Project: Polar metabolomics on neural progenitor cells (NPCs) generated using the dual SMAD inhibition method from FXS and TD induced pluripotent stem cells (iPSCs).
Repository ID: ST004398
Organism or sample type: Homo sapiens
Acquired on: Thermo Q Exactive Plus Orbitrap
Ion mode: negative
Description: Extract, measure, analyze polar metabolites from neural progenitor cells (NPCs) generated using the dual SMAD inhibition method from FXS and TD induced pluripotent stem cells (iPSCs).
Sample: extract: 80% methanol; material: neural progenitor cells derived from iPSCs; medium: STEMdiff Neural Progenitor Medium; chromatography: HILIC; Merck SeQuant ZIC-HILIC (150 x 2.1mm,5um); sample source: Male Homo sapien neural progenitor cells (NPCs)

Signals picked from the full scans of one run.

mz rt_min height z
260.079 11.17 1.5e5 -
478.922 11.17 1.7e5 1
205.035 11.19 3.8e5 -
604.071 11.20 5.8e5 1
238.073 11.22 2.0e5 -
132.030 11.22 1.8e5 -
257.079 11.22 1.6e5 -
105.018 11.24 1.9e5 -
103.039 11.26 1.7e5 -
481.978 11.27 1.1e6 1
251.470 11.29 2.6e5 -
115.014 11.31 6.5e5 -
209.067 11.31 1.7e5 -
199.097 11.31 1.6e5 -
93.027 11.31 1.5e5 -
94.003 11.34 1.3e6 -
117.020 11.34 6.7e5 -
98.035 11.34 6.3e5 -
72.992 11.34 3.7e5 -
129.029 11.34 3.5e5 -
85.039 11.34 2.9e5 -
368.999 11.34 2.9e5 1
100.998 11.34 2.3e5 -
192.040 11.34 2.2e5 -
71.012 11.34 1.7e5 -
142.061 11.34 1.6e5 -
148.070 11.34 1.5e5 -
402.045 11.36 1.8e5 -
108.027 11.36 1.5e5 -
84.044 11.36 1.5e5 -
220.899 11.36 1.4e5 -
286.068 11.38 3.2e5 1
402.056 11.38 2.2e5 1
208.072 11.38 1.5e5 -
238.910 11.43 1.8e5 -
305.082 11.43 1.7e5 -
336.888 11.43 1.4e5 -
198.078 11.46 1.3e6 -
116.024 11.46 1.3e6 -
114.018 11.46 1.2e6 -
140.045 11.46 1.1e6 -
120.019 11.46 1.1e6 -
173.008 11.46 1.1e6 -
158.046 11.46 1.1e6 -
214.073 11.46 1.1e6 -
135.030 11.46 1.0e6 -
201.077 11.46 1.0e6 -
178.061 11.46 1.0e6 -
113.034 11.46 9.9e5 -
191.057 11.46 8.9e5 -
210.078 11.46 8.7e5 -
147.030 11.46 8.7e5 -
117.020 11.46 8.7e5 -
94.028 11.46 8.7e5 -
76.003 11.46 8.6e5 -
174.066 11.46 8.6e5 -
205.072 11.46 8.6e5 -
193.072 11.46 8.2e5 -
162.077 11.46 8.0e5 -
176.046 11.46 7.9e5 -
213.089 11.46 7.7e5 -
104.024 11.46 7.7e5 -
174.077 11.46 7.4e5 -
196.062 11.46 7.2e5 -
135.019 11.46 7.1e5 -
146.054 11.46 7.1e5 -
200.057 11.46 7.0e5 -
158.035 11.46 6.9e5 -
177.041 11.46 6.9e5 -
183.067 11.46 6.9e5 -
89.013 11.46 6.6e5 -
230.104 11.46 6.5e5 -
156.056 11.46 6.3e5 -
159.030 11.46 6.3e5 -
212.093 11.46 6.3e5 -
180.077 11.46 6.1e5 -
118.003 11.46 6.1e5 -
217.073 11.46 5.9e5 -
176.057 11.46 5.7e5 -
211.073 11.46 5.5e5 -
162.030 11.46 5.4e5 -
100.003 11.46 5.4e5 -
218.068 11.46 5.4e5 -
76.987 11.46 5.4e5 -
123.030 11.46 5.4e5 -
189.041 11.46 5.2e5 -
229.084 11.46 5.2e5 -
172.051 11.46 5.2e5 -
142.040 11.46 5.1e5 -
168.040 11.46 5.1e5 -
255.100 11.46 5.0e5 -
188.093 11.46 4.9e5 -
155.035 11.46 4.8e5 -
207.088 11.46 4.8e5 -
148.062 11.46 4.7e5 -
143.035 11.46 4.6e5 -
169.051 11.46 4.5e5 -
119.035 11.46 4.2e5 -
219.088 11.46 4.2e5 -
218.104 11.46 4.0e5 -
149.054 11.46 4.0e5 -
215.068 11.46 3.9e5 -
244.084 11.46 3.9e5 -
164.065 11.46 3.8e5 -
230.068 11.46 3.7e5 -
180.041 11.46 3.7e5 -
155.045 11.46 3.5e5 -
206.068 11.46 3.5e5 -
115.029 11.46 3.5e5 -
164.057 11.46 3.5e5 -
246.099 11.46 3.4e5 -
174.041 11.46 3.4e5 -
223.073 11.46 3.3e5 -
146.046 11.46 3.3e5 -
156.040 11.46 3.3e5 -
93.044 11.46 3.2e5 -
178.072 11.46 3.2e5 -
227.105 11.46 3.2e5 -
172.070 11.46 3.2e5 -
227.068 11.46 3.2e5 -
123.066 11.46 3.2e5 -
201.089 11.46 3.1e5 -
217.084 11.46 3.0e5 -
197.082 11.46 3.0e5 -
252.100 11.46 3.0e5 -
231.088 11.46 3.0e5 -
194.056 11.46 3.0e5 -
85.003 11.46 2.9e5 -
216.052 11.46 2.9e5 -
187.073 11.46 2.8e5 -
204.052 11.46 2.8e5 -
234.099 11.46 2.8e5 -
112.003 11.46 2.7e5 -
144.019 11.46 2.7e5 -
176.065 11.46 2.7e5 -
174.030 11.46 2.7e5 -
215.057 11.46 2.6e5 -
119.043 11.46 2.5e5 -
221.068 11.46 2.5e5 -
195.051 11.46 2.5e5 -
175.025 11.46 2.5e5 -
188.046 11.46 2.4e5 -
158.054 11.46 2.4e5 -
264.100 11.46 2.4e5 -
134.054 11.46 2.2e5 -
192.088 11.46 2.2e5 -
154.025 11.46 2.1e5 -
235.083 11.46 2.1e5 -
273.111 11.46 2.1e5 -
197.057 11.46 2.0e5 -
199.097 11.46 2.0e5 -
214.109 11.46 1.9e5 -
166.025 11.46 1.9e5 -
221.104 11.46 1.8e5 -
153.041 11.46 1.7e5 -
87.019 11.46 1.7e5 -
165.030 11.46 1.7e5 -
283.095 11.46 1.7e5 -
103.029 11.46 1.6e5 -
149.071 11.46 1.6e5 -
206.056 11.46 1.6e5 -
223.083 11.46 1.6e5 -
220.083 11.48 3.4e5 -
189.089 11.48 2.1e5 -
226.084 11.48 1.8e5 -
143.045 11.48 1.8e5 -
122.966 11.48 1.8e5 -
124.058 11.48 1.4e5 -
185.154 11.53 1.5e5 -
154.946 11.55 1.5e5 -
88.003 11.55 1.5e5 -
94.037 11.57 1.9e5 -
164.071 11.57 1.5e5 -
131.081 11.60 5.0e5 -
198.917 11.65 1.7e5 -
196.928 11.65 1.6e5 -
174.030 11.67 2.0e5 -
106.043 11.67 1.7e5 -
140.964 11.67 1.5e5 -
304.061 11.69 1.2e6 1
109.003 11.69 3.8e5 -
192.066 11.69 2.3e5 -
198.954 11.69 1.5e5 -
163.069 11.72 1.5e5 -
170.071 11.72 1.4e5 -
106.043 11.74 2.2e5 -
220.084 11.77 3.2e5 -
234.914 11.77 3.1e5 -
136.961 11.77 2.5e5 -
312.891 11.77 2.1e5 -
179.093 11.77 1.9e5 -
204.033 11.81 1.9e5 -
330.902 11.81 1.4e5 -
188.057 11.84 1.0e6 -
179.056 11.84 9.2e5 -
117.019 11.84 9.0e5 -
228.089 11.84 8.9e5 -
147.030 11.84 7.8e5 -
158.035 11.84 6.0e5 -
185.046 11.84 5.7e5 -
169.051 11.84 5.5e5 -
230.104 11.84 5.2e5 -
172.051 11.84 5.0e5 -
148.062 11.84 4.5e5 -
213.078 11.84 4.3e5 -
117.045 11.84 4.2e5 -
118.003 11.84 4.2e5 -
190.061 11.84 4.2e5 -
240.089 11.84 4.2e5 -
170.046 11.84 4.0e5 -
112.050 11.84 4.0e5 -
239.105 11.84 4.0e5 -
119.035 11.84 3.9e5 -
182.056 11.84 3.8e5 -
212.057 11.84 3.4e5 -
215.093 11.84 3.4e5 -
153.066 11.84 3.1e5 -
220.083 11.84 3.0e5 -
112.003 11.84 3.0e5 -
223.073 11.84 3.0e5 -
227.068 11.84 2.8e5 -
167.045 11.84 2.8e5 -
201.041 11.84 2.6e5 -
121.003 11.84 2.6e5 -
259.095 11.84 2.5e5 -
187.098 11.84 2.5e5 -
163.050 11.84 2.4e5 -
188.082 11.84 2.4e5 -
221.068 11.84 2.4e5 -
186.066 11.84 2.3e5 -
119.043 11.84 2.3e5 -
141.020 11.84 2.2e5 -
242.068 11.84 2.2e5 -
251.105 11.84 2.2e5 -
207.052 11.84 2.2e5 -
245.079 11.84 2.2e5 -
175.025 11.84 2.1e5 -
195.052 11.84 2.1e5 -
248.079 11.84 2.1e5 -
153.041 11.84 2.0e5 -
188.065 11.84 1.9e5 -
190.081 11.84 1.9e5 -
240.100 11.84 1.9e5 -
148.014 11.84 1.8e5 -
192.052 11.84 1.8e5 -
222.078 11.84 1.8e5 -
234.063 11.84 1.7e5 -
126.055 11.84 1.7e5 -
256.095 11.84 1.7e5 -
253.121 11.84 1.7e5 -
233.104 11.84 1.6e5 -
163.025 11.84 1.6e5 -
254.105 11.84 1.6e5 -
112.998 11.84 1.6e5 -
222.063 11.84 1.5e5 -
280.095 11.84 1.5e5 -
165.030 11.84 1.5e5 -
83.032 11.84 1.5e5 -
298.106 11.84 1.5e5 -
224.058 11.84 1.4e5 -
244.120 11.84 1.4e5 -
253.084 11.84 2.7e5 -
258.100 11.84 2.6e5 -
226.084 11.84 1.7e5 -
146.035 11.86 1.3e6 -
110.023 11.86 7.4e5 -
199.062 11.86 5.0e5 -
182.046 11.86 3.4e5 -
124.014 11.86 3.3e5 -
136.014 11.86 3.2e5 -
127.014 11.86 3.1e5 -
144.019 11.86 3.0e5 -
267.100 11.86 2.9e5 -
192.077 11.86 2.6e5 -
100.998 11.86 2.6e5 -
152.082 11.86 2.6e5 -
168.077 11.86 2.5e5 -
248.023 11.86 2.4e5 -
139.061 11.86 2.4e5 -
160.070 11.86 2.3e5 -
181.072 11.86 2.3e5 -
216.052 11.86 2.2e5 -
192.041 11.86 2.2e5 -
174.030 11.86 2.2e5 -
204.052 11.86 2.2e5 -
99.055 11.86 2.1e5 -
197.057 11.86 2.1e5 -
188.046 11.86 2.0e5 -
134.054 11.86 1.9e5 -
149.071 11.86 1.7e5 -
214.109 11.86 1.7e5 -
154.025 11.86 1.7e5 -
148.070 11.86 1.7e5 -
238.084 11.86 1.6e5 -
165.066 11.86 1.6e5 -
88.003 11.86 1.5e5 -
93.019 11.86 1.4e5 -
162.041 11.86 1.4e5 -
74.992 11.89 4.0e5 -
237.007 11.89 2.7e5 -
240.871 11.89 1.5e5 -
212.074 11.91 1.8e5 -
193.023 11.91 1.5e5 -
579.028 11.91 1.1e6 1
521.984 11.91 8.1e5 1
386.034 11.93 4.8e5 1
543.951 11.93 2.7e5 1
115.002 11.93 1.5e5 -
196.928 11.93 1.5e5 -
113.023 11.98 1.9e5 -
186.066 11.98 1.8e5 -
139.061 11.98 1.8e5 -
256.084 11.98 1.7e5 -
85.039 12.01 1.4e5 -
252.924 12.03 4.1e5 -
71.012 12.05 1.4e5 -
129.037 12.05 1.4e5 -
195.051 12.08 1.5e5 -
165.066 12.08 1.5e5 -
122.966 12.10 1.5e5 -
142.050 12.13 2.0e5 -
102.055 12.13 1.9e5 -
180.957 12.13 1.8e5 -
83.032 12.13 1.5e5 -
176.941 12.17 3.0e5 -
140.964 12.17 1.8e5 -
117.019 12.20 5.6e5 -
220.083 12.20 2.7e5 -
215.068 12.20 2.5e5 -
271.095 12.20 2.4e5 -
119.043 12.20 2.2e5 -
217.084 12.20 2.0e5 -
204.052 12.20 1.9e5 -
186.066 12.20 1.9e5 -
152.082 12.20 1.8e5 -
221.104 12.20 1.8e5 -
154.025 12.20 1.7e5 -
233.068 12.20 1.6e5 -
169.061 12.20 1.6e5 -
215.057 12.20 1.6e5 -
134.054 12.20 1.6e5 -
121.003 12.20 1.5e5 -
188.046 12.20 1.5e5 -
198.041 12.20 1.4e5 -
131.043 12.20 1.4e5 -
174.030 12.20 1.4e5 -
204.077 12.20 1.4e5 -
121.059 12.20 1.4e5 -
224.916 12.22 1.7e5 -
325.185 12.23 2.6e5 1
265.148 12.27 2.3e5 -
170.996 12.27 2.1e5 -
311.169 12.27 2.0e5 -
192.066 12.34 1.8e5 -
105.018 12.34 1.6e5 -
162.959 12.37 2.2e5 -
172.957 12.39 1.0e6 -
158.943 12.39 3.8e5 -
154.946 12.39 2.4e5 -
198.953 12.39 1.9e5 -
232.924 12.44 1.4e5 -
194.905 12.46 2.0e5 -
185.111 12.49 1.5e5 -
461.990 12.51 2.0e5 1
364.026 12.51 4.0e5 -
86.023 12.53 7.8e5 -
462.004 12.53 3.1e5 -
143.035 12.53 2.5e5 -
144.019 12.53 2.5e5 -
139.014 12.53 1.9e5 -
242.068 12.53 1.7e5 -
233.104 12.53 1.4e5 -
440.021 12.54 5.6e5 -
81.044 12.56 1.3e6 -
364.014 12.56 1.5e5 -
204.052 12.56 1.4e5 -
441.984 12.58 2.8e5 -
185.154 12.58 1.5e5 -
424.036 12.59 8.2e5 1
502.013 12.59 6.5e5 1
641.132 12.59 5.4e5 1
685.096 12.59 4.0e5 1
423.040 12.59 2.3e5 -
362.018 12.59 1.7e5 1
146.045 12.60 3.8e5 -
328.048 12.60 3.1e5 -
80.016 12.60 1.7e5 -
284.041 12.61 6.6e5 -
128.526 12.63 3.3e5 -
418.041 12.63 3.1e5 -
380.029 12.63 2.3e5 -
173.008 12.63 2.1e5 -
501.017 12.63 1.9e5 -
679.084 12.63 1.5e5 -
419.988 12.65 3.2e5 -
440.008 12.65 2.2e5 -
579.991 12.65 1.5e5 -
358.018 12.66 2.2e5 1
216.928 12.77 3.1e5 -
265.057 12.77 1.6e5 -
